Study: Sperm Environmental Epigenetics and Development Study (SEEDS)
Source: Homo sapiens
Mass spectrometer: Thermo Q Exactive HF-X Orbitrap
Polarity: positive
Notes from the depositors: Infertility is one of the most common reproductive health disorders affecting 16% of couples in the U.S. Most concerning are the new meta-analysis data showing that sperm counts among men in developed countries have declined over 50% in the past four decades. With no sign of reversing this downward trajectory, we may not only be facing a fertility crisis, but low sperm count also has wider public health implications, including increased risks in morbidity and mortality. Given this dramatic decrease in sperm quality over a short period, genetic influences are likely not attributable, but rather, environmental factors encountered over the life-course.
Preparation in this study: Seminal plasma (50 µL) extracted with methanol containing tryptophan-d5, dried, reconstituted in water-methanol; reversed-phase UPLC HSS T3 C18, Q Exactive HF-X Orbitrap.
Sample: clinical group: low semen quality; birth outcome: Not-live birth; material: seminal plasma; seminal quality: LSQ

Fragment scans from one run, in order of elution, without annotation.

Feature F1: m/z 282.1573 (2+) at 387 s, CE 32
Ion m/z | 74.0603 | 84.0441 | 110.0717 | 156.0767 | 167.0924 | 195.0878 | 213.0976 | 253.8804 | 264.1507 | 273.6733 | 297.1855 | 300.0628 | 315.1965 | 463.3151
height | 69 | 33 | 74 | 95 | 28 | 56 | 100 | 24 | 49 | 42 | 60 | 92 | 45 | 94

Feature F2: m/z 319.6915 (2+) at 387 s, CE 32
Ion m/z | 70.0652 | 110.0713 | 116.0704 | 120.0817 | 156.0787 | 177.1036 | 278.6808 | 286.1507 | 287.6826 | 301.6814 | 302.1845 | 310.6863 | 311.1880 | 319.6914
height | 8 | 11 | 21 | 5 | 5 | 8 | 5 | 4 | 15 | 20 | 8 | 100 | 30 | 21

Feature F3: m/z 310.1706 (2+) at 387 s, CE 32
Ion m/z | 110.0715 | 156.0767 | 221.1030 | 249.0971 | 260.1517 | 267.1072 | 269.1574 | 269.6592 | 278.1625 | 278.6640 | 292.1602 | 292.6619 | 301.1653 | 301.6673
height | 27 | 8 | 28 | 9 | 10 | 9 | 24 | 8 | 67 | 20 | 48 | 15 | 100 | 31

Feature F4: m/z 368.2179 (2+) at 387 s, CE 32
Ion m/z | 70.0653 | 81.0696 | 84.0449 | 84.0805 | 86.0962 | 110.0717 | 129.1008 | 129.6560 | 136.0756 | 156.0782 | 201.1252 | 252.1605 | 350.2163 | 359.2162
height | 19 | 31 | 18 | 29 | 28 | 90 | 18 | 19 | 20 | 20 | 22 | 100 | 29 | 27

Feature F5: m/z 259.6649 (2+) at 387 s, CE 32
Ion m/z | 60.0811 | 81.0699 | 84.0804 | 85.0285 | 99.0801 | 144.1024 | 183.9119 | 185.9274 | 201.1123 | 213.9598 | 218.8682 | 227.9381 | 251.7029
height | 10 | 4 | 2 | 100 | 4 | 4 | 3 | 2 | 32 | 3 | 2 | 3 | 4

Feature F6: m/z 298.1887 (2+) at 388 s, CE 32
Ion m/z | 81.0696 | 84.0802 | 87.0553 | 99.0080 | 210.1363 | 218.6516 | 219.1507 | 227.6574 | 240.1493 | 273.6686 | 281.0496 | 282.0532 | 300.0622 | 481.3358
height | 28 | 26 | 49 | 29 | 25 | 42 | 28 | 93 | 28 | 35 | 42 | 63 | 100 | 46

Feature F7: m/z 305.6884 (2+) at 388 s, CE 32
Ion m/z | 84.0447 | 84.0808 | 100.1127 | 102.0552 | 130.0501 | 200.0237 | 202.8737 | 218.8680 | 220.8838 | 241.6733 | 264.6724 | 296.6823 | 297.1869 | 417.3160
height | 71 | 26 | 33 | 25 | 85 | 28 | 27 | 48 | 40 | 43 | 24 | 100 | 30 | 23

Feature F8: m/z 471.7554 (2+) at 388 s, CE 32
Ion m/z | 70.0657 | 72.0812 | 74.0601 | 84.0446 | 84.0811 | 86.0963 | 110.0716 | 120.0821 | 129.1026 | 140.0718 | 203.1028 | 231.0992 | 471.7531 | 712.4175
height | 30 | 48 | 55 | 56 | 40 | 31 | 100 | 33 | 49 | 36 | 80 | 46 | 50 | 70

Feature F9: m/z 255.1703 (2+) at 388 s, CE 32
Ion m/z | 70.0652 | 114.1026 | 145.1234 | 168.1259 | 181.1148 | 188.1229 | 215.1652 | 215.6666 | 224.1702 | 228.1542 | 237.1599 | 237.6613 | 246.1650 | 246.6667
height | 8 | 10 | 9 | 25 | 9 | 12 | 41 | 11 | 23 | 10 | 100 | 27 | 46 | 12

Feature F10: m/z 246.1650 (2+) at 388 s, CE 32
Ion m/z | 70.0654 | 114.1027 | 145.1235 | 166.1288 | 167.1178 | 168.1262 | 181.1149 | 188.1223 | 215.1648 | 223.1623 | 228.1547 | 237.1599 | 237.6613 | 246.1657
height | 15 | 18 | 11 | 11 | 12 | 15 | 13 | 18 | 40 | 15 | 20 | 100 | 26 | 27

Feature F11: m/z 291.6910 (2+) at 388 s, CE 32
Ion m/z | 56.0498 | 74.0601 | 84.0444 | 273.6805 | 282.6859 | 283.1887 | 291.6901 | 418.2945 | 436.3061 | 437.3163 | 463.3171 | 464.3197 | 481.3276 | 482.3300
height | 34 | 100 | 28 | 22 | 31 | 9 | 7 | 11 | 32 | 8 | 61 | 15 | 75 | 18

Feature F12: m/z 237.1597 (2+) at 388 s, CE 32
Ion m/z | 55.0546 | 70.0653 | 112.0872 | 114.1028 | 145.1234 | 166.1295 | 167.1177 | 174.1261 | 188.1225 | 215.1651 | 223.0633 | 223.1625 | 228.1545 | 237.1606
height | 20 | 37 | 22 | 44 | 30 | 22 | 25 | 22 | 29 | 47 | 34 | 29 | 42 | 100

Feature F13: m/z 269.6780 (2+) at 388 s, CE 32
Ion m/z | 84.0806 | 206.1537 | 215.1596 | 228.6657 | 237.6684 | 260.6700 | 413.3138 | 417.3086 | 418.2978 | 436.3053 | 445.3082 | 463.3155 | 464.3134 | 481.3235
height | 15 | 14 | 11 | 12 | 25 | 24 | 12 | 17 | 27 | 20 | 26 | 100 | 24 | 30

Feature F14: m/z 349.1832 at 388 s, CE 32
Ion m/z | 348.9829 | 349.1830 | 349.3427 | 349.3844
height | 1 | 100 | 1 | 1

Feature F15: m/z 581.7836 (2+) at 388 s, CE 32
Ion m/z | 84.0445 | 110.0716 | 126.0552 | 186.1236 | 204.0870 | 214.1188 | 436.3051 | 481.3274 | 532.2739 | 538.3502 | 564.3663 | 746.3700 | 959.4823 | 960.4781
height | 42 | 14 | 100 | 19 | 14 | 9 | 13 | 19 | 21 | 16 | 8 | 10 | 51 | 19

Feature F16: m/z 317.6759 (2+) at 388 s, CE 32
Ion m/z | 84.0439 | 110.0712 | 156.0772 | 176.0804 | 221.1013 | 249.0972 | 267.1081 | 290.6609 | 291.1583 | 297.1858 | 299.6682 | 300.1624 | 308.6756 | 315.1953
height | 29 | 100 | 77 | 24 | 60 | 79 | 80 | 33 | 31 | 59 | 42 | 25 | 35 | 67

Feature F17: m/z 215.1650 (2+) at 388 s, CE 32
Ion m/z | 55.0545 | 69.0701 | 72.0807 | 110.0843 | 114.1027 | 123.0919 | 145.1234 | 152.1314 | 159.1197 | 166.1286 | 201.1677 | 206.1593 | 215.1653 | 412.2959
height | 14 | 10 | 12 | 10 | 34 | 9 | 25 | 17 | 28 | 39 | 22 | 10 | 100 | 28

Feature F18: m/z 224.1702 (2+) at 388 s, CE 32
Ion m/z | 114.1025 | 145.1232 | 159.1191 | 166.1284 | 168.1258 | 168.6272 | 175.1337 | 215.1649 | 215.6672 | 224.1698 | 226.0433 | 227.0416 | 228.0225 | 430.3058
height | 7 | 4 | 8 | 5 | 21 | 4 | 9 | 32 | 7 | 100 | 51 | 6 | 5 | 8

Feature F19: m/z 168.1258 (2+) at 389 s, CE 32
Ion m/z | 70.0653 | 72.9373 | 89.9400 | 90.9481 | 102.9479 | 104.0841 | 104.9633 | 106.9435 | 108.9593 | 110.0839 | 111.0917 | 145.1234 | 159.1210 | 168.1261
height | 67 | 28 | 28 | 77 | 64 | 33 | 35 | 75 | 100 | 28 | 45 | 43 | 28 | 79

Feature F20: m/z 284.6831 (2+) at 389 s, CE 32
Ion m/z | 60.0447 | 70.0652 | 100.1125 | 110.0712 | 114.0550 | 138.0527 | 141.0912 | 170.0602 | 188.0685 | 252.1730 | 266.1730 | 275.1774 | 275.6780 | 463.3070
height | 4 | 3 | 7 | 5 | 3 | 21 | 4 | 3 | 100 | 3 | 6 | 16 | 5 | 3

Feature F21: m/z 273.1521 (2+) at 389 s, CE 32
Ion m/z | 110.0715 | 122.0714 | 156.0770 | 167.0926 | 178.0607 | 195.0874 | 213.0976 | 255.1390 | 258.9003 | 264.1469 | 264.6485 | 279.1756 | 297.1849 | 315.1950
height | 76 | 19 | 100 | 37 | 19 | 54 | 98 | 12 | 11 | 37 | 12 | 11 | 59 | 43

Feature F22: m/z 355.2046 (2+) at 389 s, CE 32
Ion m/z | 56.0498 | 74.0601 | 84.0444 | 140.0705 | 203.1032 | 231.0979 | 346.2002 | 355.2043 | 434.2877 | 479.3120 | 480.3150 | 590.3443 | 608.3547 | 609.3587
height | 22 | 100 | 59 | 17 | 43 | 16 | 15 | 32 | 18 | 79 | 18 | 13 | 56 | 16

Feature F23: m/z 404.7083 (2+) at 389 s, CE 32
Ion m/z | 72.0808 | 74.0602 | 84.0445 | 86.0963 | 101.0709 | 102.0553 | 110.0715 | 130.0491 | 136.0752 | 147.0765 | 241.0822 | 301.1302 | 419.2513 | 662.3401
height | 24 | 28 | 100 | 23 | 12 | 15 | 83 | 35 | 16 | 24 | 18 | 14 | 22 | 11

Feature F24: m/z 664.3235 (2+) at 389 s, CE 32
Ion m/z | 110.0715 | 156.0771 | 159.0919 | 202.0826 | 213.0983 | 227.1395 | 626.8076 | 652.8560 | 653.1083 | 653.3593 | 664.3238 | 1016.4827 | 1087.5560 | 1115.5525
height | 76 | 9 | 9 | 7 | 38 | 5 | 8 | 6 | 7 | 6 | 100 | 7 | 8 | 12

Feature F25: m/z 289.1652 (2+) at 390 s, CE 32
Ion m/z | 81.0701 | 84.0807 | 93.0696 | 110.0713 | 134.0454 | 156.0782 | 247.6634 | 255.1418 | 255.6452 | 262.1443 | 264.1474 | 264.6469 | 279.6703 | 280.1617
height | 13 | 14 | 14 | 23 | 16 | 14 | 14 | 73 | 22 | 28 | 100 | 23 | 18 | 17

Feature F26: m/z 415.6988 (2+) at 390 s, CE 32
Ion m/z | 72.0810 | 84.0448 | 86.0962 | 102.0554 | 110.0716 | 142.0867 | 186.1245 | 227.1409 | 271.1268 | 406.6951 | 415.6987 | 419.2516 | 433.2012 | 532.2742
height | 48 | 16 | 13 | 18 | 40 | 27 | 17 | 14 | 16 | 21 | 100 | 16 | 12 | 41

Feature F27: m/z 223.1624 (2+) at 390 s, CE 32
Ion m/z | 207.0324 | 209.0121 | 225.0430 | 226.0431 | 227.0218
height | 8 | 3 | 100 | 3 | 9

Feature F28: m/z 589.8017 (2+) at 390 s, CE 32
Ion m/z | 84.0445 | 84.0808 | 101.0706 | 110.0715 | 120.0809 | 129.1024 | 491.2745 | 570.0793 | 570.2826 | 570.4835 | 570.6844 | 579.0780 | 579.2830 | 589.8036
height | 44 | 48 | 22 | 86 | 100 | 84 | 26 | 23 | 48 | 39 | 20 | 18 | 21 | 79

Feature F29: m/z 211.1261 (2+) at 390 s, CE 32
Ion m/z | 70.0652 | 86.0968 | 123.0422 | 132.9800 | 138.1292 | 155.1550 | 167.1205 | 174.1245 | 181.1133 | 183.1501 | 188.1232 | 196.9217 | 197.1293 | 202.1205
height | 74 | 43 | 27 | 23 | 23 | 27 | 20 | 64 | 19 | 100 | 97 | 40 | 68 | 35

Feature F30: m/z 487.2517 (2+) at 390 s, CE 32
Ion m/z | 72.0809 | 84.0809 | 86.0965 | 88.0394 | 110.0716 | 129.1026 | 136.0757 | 156.0773 | 186.1250 | 201.1237 | 202.1270 | 566.3307 | 572.3335 | 572.6622
height | 53 | 25 | 55 | 25 | 84 | 34 | 21 | 17 | 20 | 100 | 16 | 19 | 24 | 20

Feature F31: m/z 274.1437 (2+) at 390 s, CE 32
Ion m/z | 110.0715 | 156.0770 | 195.0886 | 213.0973 | 214.1010 | 233.1461 | 242.1520 | 242.6541 | 256.1489 | 264.6456 | 265.1538 | 265.6578 | 298.1877 | 316.2019
height | 64 | 64 | 27 | 57 | 23 | 72 | 100 | 33 | 84 | 33 | 95 | 23 | 33 | 24

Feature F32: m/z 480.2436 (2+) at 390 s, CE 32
Ion m/z | 84.0808 | 86.0964 | 192.1382 | 193.1407 | 223.1442 | 224.1485 | 237.1597 | 238.1629 | 350.2295 | 351.2353 | 417.2823 | 434.2906 | 435.2934 | 462.3047
height | 12 | 6 | 10 | 4 | 8 | 6 | 21 | 15 | 10 | 13 | 7 | 34 | 100 | 5

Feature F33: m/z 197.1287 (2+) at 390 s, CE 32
Ion m/z | 72.9376 | 88.9687 | 104.9634 | 105.9348 | 106.9362 | 121.0296 | 122.0319 | 132.9584 | 136.9536 | 149.9615 | 150.9651 | 168.9745 | 174.1264 | 197.1284
height | 23 | 17 | 41 | 46 | 17 | 18 | 67 | 74 | 26 | 39 | 100 | 18 | 27 | 22

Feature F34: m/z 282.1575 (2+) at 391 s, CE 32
Ion m/z | 81.0692 | 110.0712 | 122.0718 | 156.0765 | 167.0928 | 195.0871 | 213.0966 | 264.1501 | 264.6550 | 267.9908 | 273.6629 | 297.1846 | 300.0610 | 315.1935
height | 17 | 76 | 23 | 95 | 28 | 51 | 100 | 47 | 17 | 20 | 20 | 58 | 60 | 47

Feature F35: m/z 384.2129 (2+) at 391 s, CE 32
Ion m/z | 70.0651 | 72.0808 | 84.0441 | 86.0959 | 106.0498 | 110.0720 | 112.0862 | 156.0767 | 357.6653 | 368.4164 | 374.7010 | 375.2056 | 375.7005 | 384.2149
height | 21 | 12 | 20 | 9 | 12 | 33 | 12 | 11 | 8 | 8 | 22 | 47 | 9 | 100

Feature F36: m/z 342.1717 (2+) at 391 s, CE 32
Ion m/z | 86.0965 | 88.0393 | 110.0715 | 141.1022 | 156.0770 | 156.1016 | 157.0804 | 183.1132 | 201.1235 | 202.1264 | 229.1190 | 269.1621 | 340.1981 | 455.2240
height | 47 | 8 | 41 | 10 | 87 | 7 | 5 | 11 | 100 | 9 | 10 | 8 | 6 | 23

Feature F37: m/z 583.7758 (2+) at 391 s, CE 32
Ion m/z | 84.0445 | 86.0963 | 110.0715 | 113.0711 | 129.1027 | 156.0768 | 212.1397 | 240.1343 | 532.2654 | 561.7805 | 562.2832 | 669.3315 | 784.3609 | 883.4294
height | 17 | 15 | 83 | 21 | 12 | 46 | 63 | 36 | 18 | 100 | 46 | 26 | 19 | 30

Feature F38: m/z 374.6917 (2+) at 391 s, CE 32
Ion m/z | 84.0444 | 110.0716 | 116.0707 | 156.0766 | 221.1036 | 324.6729 | 333.6763 | 334.1764 | 342.6840 | 343.1851 | 351.6889 | 365.6864 | 366.1891 | 374.6918
height | 6 | 57 | 7 | 13 | 7 | 5 | 14 | 5 | 46 | 16 | 6 | 100 | 34 | 71

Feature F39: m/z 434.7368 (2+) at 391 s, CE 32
Ion m/z | 70.0652 | 108.5632 | 112.0870 | 175.1191 | 178.1229 | 179.1294 | 192.1384 | 304.1907 | 350.2328 | 392.2433 | 412.7277 | 416.2798 | 425.7331 | 434.7357
height | 12 | 7 | 7 | 10 | 18 | 10 | 56 | 9 | 7 | 7 | 6 | 20 | 11 | 100

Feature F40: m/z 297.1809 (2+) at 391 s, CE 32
Ion m/z | 73.0473 | 81.0702 | 87.0559 | 99.0805 | 226.6491 | 235.6557 | 265.0211 | 266.9905 | 281.0510 | 283.0310 | 288.6718 | 299.0620 | 300.0648 | 479.3118
height | 3 | 3 | 3 | 3 | 8 | 4 | 6 | 4 | 21 | 18 | 3 | 100 | 7 | 3

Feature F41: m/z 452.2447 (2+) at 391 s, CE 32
Ion m/z | 70.0652 | 72.0807 | 74.0604 | 84.0445 | 84.0810 | 86.0963 | 110.0714 | 111.0751 | 129.1027 | 442.2726 | 443.2396 | 443.7331 | 452.2463 | 460.2801
height | 21 | 13 | 14 | 17 | 32 | 22 | 83 | 9 | 43 | 15 | 29 | 14 | 100 | 19

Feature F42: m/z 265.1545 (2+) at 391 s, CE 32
Ion m/z | 110.0718 | 116.0707 | 117.0743 | 118.0755 | 120.0811 | 121.0843 | 122.0879 | 233.1467 | 233.6489 | 242.1519 | 242.6537 | 256.1487 | 256.6533 | 265.1519
height | 21 | 52 | 44 | 41 | 50 | 39 | 22 | 71 | 15 | 100 | 26 | 56 | 20 | 96

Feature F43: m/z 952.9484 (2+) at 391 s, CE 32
Ion m/z | 201.1239 | 215.1026 | 253.0930 | 674.8229 | 675.3295 | 809.3688 | 845.8912 | 846.3940 | 943.9338 | 944.4294 | 944.9275 | 952.9388 | 1096.5568 | 1211.5878
height | 4 | 3 | 6 | 4 | 3 | 4 | 6 | 5 | 4 | 6 | 4 | 100 | 5 | 3

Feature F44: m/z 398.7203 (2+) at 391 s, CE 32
Ion m/z | 70.0654 | 72.0813 | 74.0603 | 84.0442 | 84.0814 | 86.0963 | 110.0721 | 129.1037 | 156.0768 | 201.1237 | 203.1021 | 231.0974 | 566.3481 | 567.3527
height | 52 | 29 | 46 | 50 | 38 | 42 | 84 | 38 | 32 | 63 | 64 | 34 | 100 | 22

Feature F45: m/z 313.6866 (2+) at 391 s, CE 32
Ion m/z | 87.0550 | 91.0545 | 110.0715 | 149.0233 | 156.0778 | 218.6525 | 281.0515 | 282.0504 | 283.0300 | 299.0615 | 300.0636 | 304.6805 | 313.6866 | 332.2219
height | 8 | 25 | 44 | 13 | 14 | 10 | 25 | 7 | 10 | 100 | 27 | 11 | 38 | 8

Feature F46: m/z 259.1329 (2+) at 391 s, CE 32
Ion m/z | 84.0806 | 164.8962 | 218.8703 | 219.6194 | 227.6174 | 228.1170 | 228.6248 | 236.6229 | 237.1235 | 241.1209 | 241.6163 | 250.1272 | 250.6245 | 259.1320
height | 50 | 11 | 15 | 19 | 59 | 18 | 52 | 80 | 20 | 17 | 13 | 100 | 24 | 98

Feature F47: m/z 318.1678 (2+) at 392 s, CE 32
Ion m/z | 84.0444 | 110.0714 | 156.0771 | 176.0819 | 201.1293 | 221.1030 | 249.0983 | 267.1091 | 285.1192 | 291.1542 | 297.1843 | 300.1591 | 315.1950 | 333.2041
height | 17 | 64 | 63 | 22 | 12 | 54 | 90 | 100 | 15 | 14 | 60 | 16 | 58 | 16

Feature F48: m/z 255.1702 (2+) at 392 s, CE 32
Ion m/z | 62.4374 | 114.1034 | 167.1183 | 168.1260 | 188.1235 | 215.1653 | 224.6687 | 236.6534 | 237.1593 | 237.6591 | 246.1651
height | 15 | 21 | 22 | 18 | 20 | 45 | 19 | 28 | 100 | 26 | 49

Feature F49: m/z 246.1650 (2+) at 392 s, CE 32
Ion m/z | 70.0652 | 85.0289 | 121.0846 | 183.9123 | 185.9286 | 199.9430 | 201.9227 | 203.9379 | 213.9584 | 215.1635 | 217.9544 | 231.9707 | 237.1598 | 237.6639
height | 22 | 14 | 11 | 100 | 14 | 35 | 21 | 14 | 35 | 16 | 45 | 24 | 44 | 12

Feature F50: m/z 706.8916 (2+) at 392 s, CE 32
Ion m/z | 129.1024 | 130.0501 | 147.0767 | 186.1243 | 216.0978 | 240.1341 | 260.1603 | 565.2988 | 583.3085 | 660.3679 | 682.3774 | 706.8933 | 731.4055 | 830.4776
height | 55 | 8 | 14 | 7 | 7 | 10 | 6 | 7 | 11 | 4 | 8 | 100 | 8 | 4

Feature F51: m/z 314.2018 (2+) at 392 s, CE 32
Ion m/z | 87.0555 | 99.0075 | 110.0716 | 210.1392 | 218.6513 | 219.1539 | 227.6575 | 234.6629 | 243.6701 | 266.6733 | 300.0638 | 314.2037 | 449.3355 | 513.3543
height | 76 | 37 | 98 | 40 | 100 | 33 | 44 | 29 | 50 | 34 | 66 | 55 | 31 | 50

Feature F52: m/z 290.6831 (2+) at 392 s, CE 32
Ion m/z | 74.0601 | 84.0808 | 214.6307 | 218.8696 | 241.6734 | 249.6706 | 250.1707 | 263.6679 | 272.6726 | 273.1735 | 281.6780 | 282.1799 | 290.6868 | 443.2920
height | 12 | 10 | 4 | 5 | 5 | 14 | 5 | 7 | 47 | 15 | 100 | 27 | 5 | 4

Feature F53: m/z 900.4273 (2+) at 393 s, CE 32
Ion m/z | 209.1398 | 237.1297 | 253.0928 | 384.1658 | 402.1771 | 462.2455 | 590.3417 | 768.3734 | 768.8658 | 842.4261 | 891.4132 | 891.9107 | 900.4175 | 1299.5835
height | 10 | 10 | 6 | 5 | 20 | 4 | 8 | 7 | 4 | 11 | 6 | 6 | 100 | 7

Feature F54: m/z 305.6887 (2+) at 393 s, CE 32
Ion m/z | 81.0697 | 84.0441 | 84.0803 | 88.0397 | 99.0803 | 110.0715 | 130.0499 | 162.0907 | 202.8722 | 218.8664 | 220.8826 | 287.1763 | 399.2935 | 493.2986
height | 90 | 100 | 58 | 32 | 44 | 38 | 49 | 41 | 44 | 94 | 66 | 38 | 31 | 57

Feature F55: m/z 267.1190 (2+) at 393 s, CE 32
Ion m/z | 57.4731 | 84.0810 | 99.5906 | 110.0717 | 120.0812 | 156.0785 | 179.1044 | 209.0783 | 221.1079 | 226.1090 | 236.0311 | 249.0985 | 267.1194
height | 4 | 7 | 4 | 5 | 88 | 5 | 7 | 12 | 8 | 5 | 5 | 10 | 100

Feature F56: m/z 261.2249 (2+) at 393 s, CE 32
Ion m/z | 58.0653 | 81.0699 | 84.0807 | 112.1119 | 129.1018 | 143.0864 | 174.9731 | 203.1082 | 219.0156 | 243.1405 | 252.7116 | 253.2141 | 261.2253 | 393.3098
height | 25 | 21 | 36 | 29 | 29 | 14 | 24 | 39 | 15 | 23 | 100 | 26 | 65 | 22

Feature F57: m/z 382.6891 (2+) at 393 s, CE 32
Ion m/z | 84.0449 | 84.0810 | 110.0716 | 129.1024 | 156.0772 | 290.6607 | 302.6464 | 315.1978 | 365.2688 | 373.2093 | 374.2001 | 382.6902 | 396.1543 | 595.9815
height | 57 | 55 | 95 | 34 | 60 | 27 | 39 | 36 | 28 | 60 | 100 | 43 | 35 | 28

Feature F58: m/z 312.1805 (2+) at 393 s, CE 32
Ion m/z | 69.0703 | 97.0293 | 110.0723 | 256.6895 | 265.6935 | 270.1594 | 270.6616 | 279.6903 | 288.6956 | 289.2013 | 294.1671 | 299.0617 | 303.1765 | 479.3090
height | 16 | 19 | 23 | 31 | 37 | 69 | 24 | 17 | 100 | 20 | 25 | 78 | 28 | 16

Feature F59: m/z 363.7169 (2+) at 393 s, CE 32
Ion m/z | 70.0653 | 86.0962 | 87.0552 | 116.0708 | 132.0770 | 226.0798 | 239.1505 | 243.1093 | 263.1038 | 325.6831 | 346.1990 | 346.6926 | 385.2542 | 484.3226
height | 35 | 26 | 40 | 100 | 36 | 16 | 21 | 14 | 23 | 19 | 25 | 34 | 45 | 48

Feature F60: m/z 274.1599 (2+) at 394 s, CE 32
Ion m/z | 60.0449 | 110.0722 | 121.0286 | 151.0394 | 167.0338 | 179.0353 | 196.0612 | 197.0437 | 214.0718 | 233.1460 | 242.1546 | 256.1511 | 264.6510 | 265.1541
height | 22 | 23 | 100 | 27 | 78 | 26 | 30 | 57 | 27 | 37 | 60 | 53 | 22 | 52

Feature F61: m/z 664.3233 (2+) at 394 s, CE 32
Ion m/z | 101.0709 | 110.0715 | 126.0551 | 129.1025 | 138.0547 | 144.0655 | 186.0762 | 201.1235 | 204.0852 | 735.0521 | 735.3876 | 803.0800 | 816.4501 | 816.7816
height | 32 | 100 | 81 | 28 | 27 | 22 | 25 | 53 | 21 | 17 | 16 | 23 | 19 | 29

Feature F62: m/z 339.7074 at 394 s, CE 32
Ion m/z | 72.0809 | 84.0444 | 84.0811 | 85.0283 | 110.0717 | 120.0813 | 133.0640 | 247.0346 | 287.6877 | 288.1936 | 310.6885 | 330.6926
height | 37 | 37 | 48 | 69 | 100 | 82 | 30 | 26 | 43 | 71 | 67 | 33

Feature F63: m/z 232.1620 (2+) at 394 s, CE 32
Ion m/z | 55.0546 | 84.0808 | 85.0284 | 165.1147 | 166.1225 | 167.1115 | 174.1207 | 183.9121 | 188.1175 | 192.1579 | 201.1608 | 214.1511 | 223.1568 | 391.2599
height | 26 | 49 | 61 | 25 | 34 | 26 | 47 | 31 | 100 | 30 | 29 | 45 | 66 | 29

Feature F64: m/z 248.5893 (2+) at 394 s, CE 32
Ion m/z | 70.0656 | 84.9603 | 169.0625 | 177.5718 | 178.0699 | 187.0728 | 203.5732 | 205.0742 | 212.5790 | 218.0632 | 239.5856 | 243.0298 | 248.5892 | 381.1451
height | 18 | 16 | 17 | 16 | 17 | 62 | 47 | 15 | 29 | 16 | 18 | 16 | 100 | 18

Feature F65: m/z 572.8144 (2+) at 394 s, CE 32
Ion m/z | 84.0445 | 84.0811 | 86.0965 | 101.0711 | 110.0716 | 129.1023 | 131.1181 | 201.1241 | 225.1234 | 231.0952 | 242.1500 | 332.1945 | 563.8092 | 903.4778
height | 60 | 19 | 100 | 20 | 49 | 40 | 41 | 19 | 16 | 16 | 42 | 20 | 21 | 43

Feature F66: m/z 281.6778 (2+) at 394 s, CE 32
Ion m/z | 55.0545 | 74.0603 | 84.0808 | 136.0751 | 241.6721 | 249.6703 | 253.8798 | 263.6678 | 265.0164 | 272.6721 | 273.1736 | 281.6778 | 299.0615 | 300.0628
height | 6 | 16 | 14 | 8 | 8 | 18 | 8 | 9 | 6 | 58 | 21 | 100 | 92 | 28

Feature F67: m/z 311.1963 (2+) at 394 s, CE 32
Ion m/z | 69.0700 | 110.0716 | 247.1812 | 256.1857 | 256.6854 | 260.0746 | 265.1907 | 265.6921 | 279.1879 | 279.6892 | 288.1941 | 288.6962 | 302.1898 | 311.1984
height | 10 | 13 | 5 | 30 | 11 | 7 | 35 | 12 | 23 | 9 | 77 | 20 | 11 | 100

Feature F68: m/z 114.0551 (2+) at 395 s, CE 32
Ion m/z | 55.0180 | 68.0496 | 69.0697 | 70.0652 | 72.0441 | 72.0805 | 79.0547 | 82.0290 | 86.0599 | 86.0712 | 87.0434 | 96.0443 | 96.0805 | 97.0649
height | 10 | 34 | 26 | 9 | 12 | 9 | 37 | 100 | 30 | 68 | 9 | 17 | 30 | 9

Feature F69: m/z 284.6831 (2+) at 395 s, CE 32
Ion m/z | 60.0446 | 70.0652 | 81.0694 | 110.0716 | 116.0697 | 138.0517 | 188.0686 | 275.1707 | 275.6768 | 276.1662 | 426.2732 | 454.2663 | 463.3112 | 481.3238
height | 48 | 79 | 12 | 30 | 17 | 19 | 100 | 9 | 17 | 17 | 44 | 21 | 19 | 18

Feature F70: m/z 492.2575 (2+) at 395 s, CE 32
Ion m/z | 70.0655 | 72.0804 | 84.0445 | 84.0812 | 86.0962 | 101.0705 | 110.0714 | 120.0808 | 129.1021 | 136.0751 | 201.1225 | 474.2501 | 483.2540 | 483.7569
height | 45 | 29 | 48 | 40 | 33 | 18 | 100 | 62 | 46 | 46 | 31 | 19 | 87 | 46

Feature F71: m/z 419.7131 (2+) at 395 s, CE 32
Ion m/z | 74.0598 | 84.0445 | 84.0808 | 86.0968 | 102.0555 | 110.0714 | 112.1123 | 129.1026 | 136.0764 | 203.1026 | 227.1376 | 231.1020 | 479.3078 | 608.3590
height | 33 | 71 | 26 | 30 | 25 | 100 | 22 | 24 | 19 | 52 | 34 | 26 | 17 | 50

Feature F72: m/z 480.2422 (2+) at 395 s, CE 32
Ion m/z | 70.0653 | 72.0809 | 84.0444 | 84.0807 | 86.0965 | 101.0712 | 110.0714 | 129.1024 | 186.1243 | 187.1447 | 268.1264 | 339.1632 | 409.1691 | 435.2997
height | 98 | 100 | 48 | 30 | 54 | 25 | 82 | 22 | 54 | 40 | 43 | 62 | 57 | 30

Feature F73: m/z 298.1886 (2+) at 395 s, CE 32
Ion m/z | 81.0700 | 84.0810 | 87.0552 | 99.0079 | 99.0804 | 213.6594 | 218.6518 | 227.6567 | 236.6604 | 241.6544 | 282.0518 | 284.0302 | 300.0627 | 481.3297
height | 28 | 15 | 25 | 14 | 19 | 14 | 14 | 56 | 14 | 22 | 20 | 18 | 100 | 19

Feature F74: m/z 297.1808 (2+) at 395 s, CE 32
Ion m/z | 73.0468 | 81.0701 | 87.0547 | 150.0776 | 226.6493 | 235.6545 | 261.1508 | 265.0202 | 266.9933 | 270.1589 | 281.0512 | 283.0299 | 299.0615 | 300.0601
height | 3 | 4 | 3 | 3 | 7 | 3 | 3 | 6 | 4 | 4 | 22 | 20 | 100 | 8

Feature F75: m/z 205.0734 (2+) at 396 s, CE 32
Ion m/z | 84.0445 | 84.9594 | 127.9567 | 145.9667 | 149.0244 | 159.9452 | 163.9781 | 172.9871 | 177.9565 | 187.0021 | 188.0688 | 190.9964 | 191.9724 | 299.0908
height | 44 | 9 | 17 | 26 | 16 | 15 | 9 | 27 | 31 | 12 | 10 | 100 | 40 | 11

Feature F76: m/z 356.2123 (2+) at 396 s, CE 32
Ion m/z | 56.0498 | 74.0601 | 84.0444 | 140.0705 | 203.1028 | 231.0978 | 347.2065 | 356.2153 | 436.3053 | 481.3271 | 482.3300 | 592.3582 | 610.3704 | 611.3699
height | 23 | 100 | 56 | 16 | 39 | 12 | 16 | 30 | 27 | 77 | 18 | 13 | 55 | 15

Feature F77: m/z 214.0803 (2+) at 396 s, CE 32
Ion m/z | 84.0447 | 168.9254 | 183.9121 | 185.9277 | 186.9341 | 191.0741 | 201.9238 | 203.9386 | 205.0730 | 214.0788 | 217.9540 | 219.9335 | 271.0965 | 299.0929
height | 38 | 17 | 100 | 15 | 9 | 8 | 40 | 18 | 40 | 17 | 14 | 8 | 9 | 9

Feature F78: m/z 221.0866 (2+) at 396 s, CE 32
Ion m/z | 84.0445 | 86.0963 | 168.5649 | 191.0763 | 191.5703 | 205.0735 | 205.5720 | 214.0789 | 271.0969 | 281.0827 | 298.1069 | 299.0929 | 316.1174 | 326.1017
height | 72 | 15 | 8 | 14 | 9 | 100 | 25 | 47 | 9 | 8 | 13 | 20 | 12 | 8

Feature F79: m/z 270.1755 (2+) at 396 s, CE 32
Ion m/z | 81.0698 | 99.0800 | 114.1026 | 129.1389 | 167.1173 | 214.1578 | 223.1624 | 236.1524 | 236.6524 | 245.1558 | 245.6572 | 251.6653 | 261.1535 | 276.1964
height | 24 | 15 | 42 | 18 | 18 | 25 | 35 | 100 | 24 | 87 | 23 | 15 | 24 | 23

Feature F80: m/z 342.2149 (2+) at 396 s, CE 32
Ion m/z | 70.0654 | 74.0601 | 84.0449 | 86.0967 | 110.0720 | 116.0714 | 130.0870 | 156.0767 | 199.1813 | 201.1229 | 245.0928 | 311.1974 | 481.3275 | 582.3777
height | 42 | 100 | 35 | 60 | 28 | 32 | 31 | 54 | 24 | 54 | 25 | 27 | 64 | 56

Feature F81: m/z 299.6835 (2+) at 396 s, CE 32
Ion m/z | 81.0698 | 84.0808 | 110.0713 | 281.0511 | 281.6729 | 282.0504 | 283.0413 | 285.0274 | 290.6787 | 291.1809 | 299.6840 | 406.2471 | 426.2822 | 470.2648
height | 10 | 100 | 17 | 30 | 10 | 11 | 16 | 12 | 37 | 13 | 36 | 11 | 12 | 10

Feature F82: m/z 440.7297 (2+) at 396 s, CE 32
Ion m/z | 84.0807 | 86.0965 | 110.0714 | 112.1122 | 114.0552 | 156.0769 | 209.1284 | 227.1391 | 255.1341 | 266.1618 | 284.1712 | 418.7349 | 419.2356 | 582.3360
height | 15 | 34 | 80 | 38 | 15 | 14 | 21 | 100 | 19 | 15 | 20 | 61 | 24 | 26

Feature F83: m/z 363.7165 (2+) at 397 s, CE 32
Ion m/z | 70.0655 | 84.0440 | 86.0964 | 87.0551 | 116.0708 | 132.0777 | 226.0822 | 239.1508 | 243.1088 | 263.1023 | 346.1972 | 346.6921 | 385.2556 | 484.3235
height | 38 | 20 | 23 | 35 | 100 | 36 | 19 | 22 | 22 | 17 | 29 | 33 | 45 | 52

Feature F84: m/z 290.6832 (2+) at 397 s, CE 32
Ion m/z | 84.0816 | 110.0718 | 218.8678 | 233.1455 | 233.6494 | 242.1514 | 242.6523 | 256.1494 | 256.6496 | 264.1604 | 265.1544 | 265.6561 | 281.6775 | 282.1749
height | 22 | 27 | 31 | 50 | 18 | 80 | 29 | 78 | 29 | 31 | 100 | 45 | 19 | 16

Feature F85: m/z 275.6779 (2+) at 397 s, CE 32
Ion m/z | 55.0558 | 84.0809 | 164.1073 | 199.6227 | 201.6230 | 208.6308 | 222.6285 | 234.6647 | 235.1663 | 243.6704 | 257.6675 | 258.1694 | 266.6727 | 267.1746
height | 5 | 11 | 6 | 5 | 11 | 7 | 5 | 18 | 5 | 5 | 100 | 28 | 98 | 28

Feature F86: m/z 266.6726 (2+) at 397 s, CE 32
Ion m/z | 55.0547 | 84.0808 | 120.0812 | 164.1067 | 199.6241 | 201.6233 | 208.6312 | 222.6282 | 234.6651 | 235.1655 | 248.6607 | 257.6673 | 258.1692 | 266.6726
height | 6 | 13 | 7 | 8 | 5 | 13 | 10 | 7 | 22 | 5 | 6 | 100 | 28 | 79

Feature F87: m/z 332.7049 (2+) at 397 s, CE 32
Ion m/z | 110.0715 | 156.0778 | 175.1188 | 275.1998 | 281.1875 | 293.6682 | 294.1680 | 305.6880 | 312.1772 | 314.6952 | 315.1968 | 323.6993 | 324.2009 | 338.1921
height | 25 | 19 | 53 | 16 | 20 | 17 | 23 | 20 | 100 | 90 | 48 | 75 | 22 | 17

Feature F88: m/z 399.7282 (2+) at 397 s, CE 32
Ion m/z | 74.0600 | 84.0444 | 102.0555 | 140.0705 | 168.0648 | 185.0923 | 203.1025 | 231.0966 | 390.7234 | 399.7235 | 481.3272 | 568.3586 | 569.3603 | 697.3907
height | 54 | 22 | 12 | 27 | 15 | 12 | 80 | 37 | 17 | 18 | 17 | 100 | 23 | 14

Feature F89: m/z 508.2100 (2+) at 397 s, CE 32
Ion m/z | 86.0965 | 88.0395 | 110.0714 | 120.0656 | 130.0657 | 141.1025 | 156.1020 | 159.0918 | 201.1236 | 202.1266 | 229.1183 | 253.0928 | 482.1615 | 787.2997
height | 23 | 9 | 38 | 26 | 19 | 9 | 12 | 8 | 100 | 7 | 11 | 17 | 10 | 14

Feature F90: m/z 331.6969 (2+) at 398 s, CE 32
Ion m/z | 72.0810 | 81.0700 | 93.0695 | 98.9845 | 110.0715 | 161.5838 | 173.1280 | 182.5896 | 201.1258 | 299.0949 | 312.1803 | 313.6856 | 322.6958 | 338.1937
height | 49 | 29 | 25 | 25 | 89 | 31 | 38 | 100 | 56 | 40 | 37 | 39 | 30 | 37

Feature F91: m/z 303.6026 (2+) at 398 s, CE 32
Ion m/z | 84.0440 | 99.0804 | 110.0713 | 196.5732 | 197.0742 | 210.5715 | 211.0728 | 248.0868 | 252.0892 | 252.5936 | 266.0862 | 266.5888 | 275.0909 | 303.6031
height | 9 | 6 | 7 | 39 | 8 | 27 | 7 | 15 | 40 | 12 | 42 | 11 | 12 | 100
